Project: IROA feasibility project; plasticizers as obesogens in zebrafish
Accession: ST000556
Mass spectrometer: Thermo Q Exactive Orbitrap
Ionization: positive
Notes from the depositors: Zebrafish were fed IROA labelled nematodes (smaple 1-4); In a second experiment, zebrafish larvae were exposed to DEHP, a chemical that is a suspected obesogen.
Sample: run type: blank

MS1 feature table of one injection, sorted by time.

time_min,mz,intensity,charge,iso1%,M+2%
9.49,367.269,6.5e4,-,-,-
9.49,212.604,3.9e4,-,-,-
9.49,103.532,3.5e4,-,-,-
9.49,81.014,2.6e4,-,-,-
9.49,367.209,2.6e4,-,-,-
9.49,198.148,1.7e4,-,-,-
9.49,116.015,1.6e4,-,-,-
9.49,384.295,8.2e4,-,-,-
9.49,389.251,6.2e4,-,-,-
9.49,155.059,3.7e4,-,-,-
9.49,153.091,2.0e4,-,-,-
9.49,90.009,1.8e4,-,-,-
9.50,239.125,5.8e4,-,-,-
9.50,441.244,2.6e4,-,-,-
9.50,203.111,1.9e4,-,-,-
9.50,211.095,1.7e4,-,-,-
9.50,77.998,3.8e4,-,-,-
9.51,175.057,3.3e4,-,-,-
9.51,91.542,2.5e4,-,-,-
9.51,81.501,1.8e4,-,-,-
9.51,309.205,1.7e4,-,-,-
9.52,184.115,9.0e4,-,-,-
9.52,90.502,7.1e4,-,-,-
9.52,327.217,5.8e4,-,-,-
9.52,291.194,2.5e4,-,-,-
9.53,83.517,6.6e4,-,-,-
9.53,105.021,2.4e4,-,-,-
9.53,141.091,6.8e4,-,-,-
9.53,73.532,6.8e4,-,-,-
9.53,83.037,5.2e4,-,-,-
9.53,277.141,2.0e4,-,-,-
9.53,95.546,1.7e4,-,-,-
9.54,70.514,4.1e4,-,-,-
9.54,167.107,2.1e4,-,-,-
9.55,214.122,4.0e4,-,-,-
9.55,181.122,2.4e4,-,-,-
9.55,91.524,9.8e4,-,-,-
9.55,139.111,2.1e4,-,-,-
9.55,83.517,6.8e4,-,-,-
9.55,441.244,2.6e4,-,-,-
9.56,167.069,1.6e4,-,-,-
9.56,207.123,2.9e4,-,-,-
9.58,102.008,8.8e4,-,-,-
9.59,99.014,6.5e4,-,-,-
9.59,184.123,4.9e4,-,-,-
9.59,130.159,4.5e4,-,-,-
9.59,83.037,4.4e4,-,-,-
9.59,227.127,2.3e4,-,-,-
9.59,83.536,6.7e4,-,-,-
9.60,100.533,1.9e4,-,-,-
9.60,225.110,1.6e4,-,-,-
9.60,183.101,1.6e4,-,-,-
9.61,174.185,1.2e5,1,13,-
9.61,90.507,6.5e4,-,-,-
9.62,240.193,8.9e4,1,13,-
9.62,90.550,6.9e4,-,-,-
9.62,73.532,6.0e4,-,-,-
9.62,205.083,3.6e4,-,-,-
9.62,101.509,1.6e4,-,-,-
9.63,123.080,3.5e4,-,-,-
9.63,179.106,3.0e4,-,-,-
9.63,82.518,2.2e4,-,-,-
9.63,116.015,2.1e4,-,-,-
9.63,223.169,2.7e4,-,-,-
9.66,83.517,7.3e4,-,-,-
9.66,73.532,6.6e4,-,-,-
9.66,345.226,4.5e4,-,-,-
9.67,161.096,9.2e4,1,12,-
9.67,90.503,7.8e4,-,-,-
9.67,114.558,1.8e4,-,-,-
9.67,102.006,9.9e4,-,-,-
9.67,81.501,2.0e4,-,-,-
9.67,126.005,2.0e4,-,-,-
9.68,100.014,2.0e4,-,-,-
9.68,109.022,1.0e5,-,-,-
9.68,102.063,5.2e4,-,-,-
9.68,105.021,2.1e4,-,-,-
9.68,81.014,1.7e4,-,-,-
9.69,83.517,6.2e4,-,-,-
9.69,293.135,2.2e4,-,-,-
9.70,155.106,1.1e5,1,14,-
9.70,99.014,5.9e4,-,-,-
9.70,77.998,3.8e4,-,-,-
9.70,195.100,1.7e4,-,-,-
9.70,143.106,5.5e4,-,-,-
9.70,125.096,4.8e4,-,-,-
9.70,198.128,2.7e4,-,-,-
9.70,99.526,1.6e4,-,-,-
9.71,168.016,9.8e4,-,-,-
9.71,99.055,9.4e4,-,-,-
9.71,137.096,2.2e4,-,-,-
9.71,106.992,1.6e4,-,-,-
9.71,214.122,5.6e4,-,-,-
9.71,135.554,4.8e4,-,-,-
9.71,295.151,3.3e4,-,-,-
9.71,81.014,2.1e4,-,-,-
9.71,215.126,1.6e4,-,-,-
9.71,165.054,2.0e4,-,-,-
9.72,79.520,2.6e4,-,-,-
9.72,111.522,6.8e4,-,-,-
